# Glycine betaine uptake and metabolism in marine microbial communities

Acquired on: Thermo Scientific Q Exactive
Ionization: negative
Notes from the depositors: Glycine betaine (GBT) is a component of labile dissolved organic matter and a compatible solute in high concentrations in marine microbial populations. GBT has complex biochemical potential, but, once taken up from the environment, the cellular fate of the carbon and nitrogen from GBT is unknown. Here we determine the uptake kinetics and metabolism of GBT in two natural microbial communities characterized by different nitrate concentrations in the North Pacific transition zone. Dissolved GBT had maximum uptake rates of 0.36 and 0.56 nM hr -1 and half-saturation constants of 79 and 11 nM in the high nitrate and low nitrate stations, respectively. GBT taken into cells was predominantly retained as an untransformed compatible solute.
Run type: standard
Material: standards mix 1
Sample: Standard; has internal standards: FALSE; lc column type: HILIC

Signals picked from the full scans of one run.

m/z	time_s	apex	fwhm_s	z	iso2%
60.988	211	6.3e6	10	-	-
61.003	213	6.8e5	15	-	-
60.983	219	1.4e6	10	-	-
61.000	220	1.2e6	11	-	-
119.016	222	2.3e6	38	-	-
94.979	226	7.1e5	232	-	-
144.066	233	4.3e6	48	-	-
60.870	233	7.5e5	25	-	-
60.983	236	1.4e6	12	-	-
106.040	238	5.7e6	5	-	-
107.035	238	1.4e6	5	-	-
109.040	238	9.4e5	4	-	-
132.056	238	7.2e5	6	-	-
60.983	246	1.4e6	9	-	-
60.870	248	7.9e5	11	-	-
106.040	251	3.2e6	6	-	-
106.040	256	4.3e6	4	-	-
83.024	256	1.5e6	6	-	-
107.035	256	1.1e6	10	-	-
109.040	256	8.9e5	10	-	-
60.988	260	6.7e6	46	-	-
60.983	261	1.5e6	5	-	-
61.115	262	8.5e5	39	-	-
61.001	263	1.2e6	4	-	-
100.985	265	8.0e5	80	-	-
61.017	267	1.1e6	4	-	-
60.967	267	7.8e5	10	-	-
60.983	272	1.5e6	10	-	-
83.024	272	1.0e6	9	-	-
126.904	273	5.8e6	12	-	-
106.040	273	3.5e6	5	-	-
116.928	273	2.6e6	9	-	-
61.001	273	1.1e6	10	-	-
60.983	275	1.5e6	4	-	-
61.001	280	1.5e6	49	-	-
61.987	281	4.0e6	15	-	-
60.870	282	7.5e5	9	-	-
116.928	290	2.6e6	10	-	-
106.040	291	5.8e6	7	1	-
107.035	291	1.4e6	7	-	-
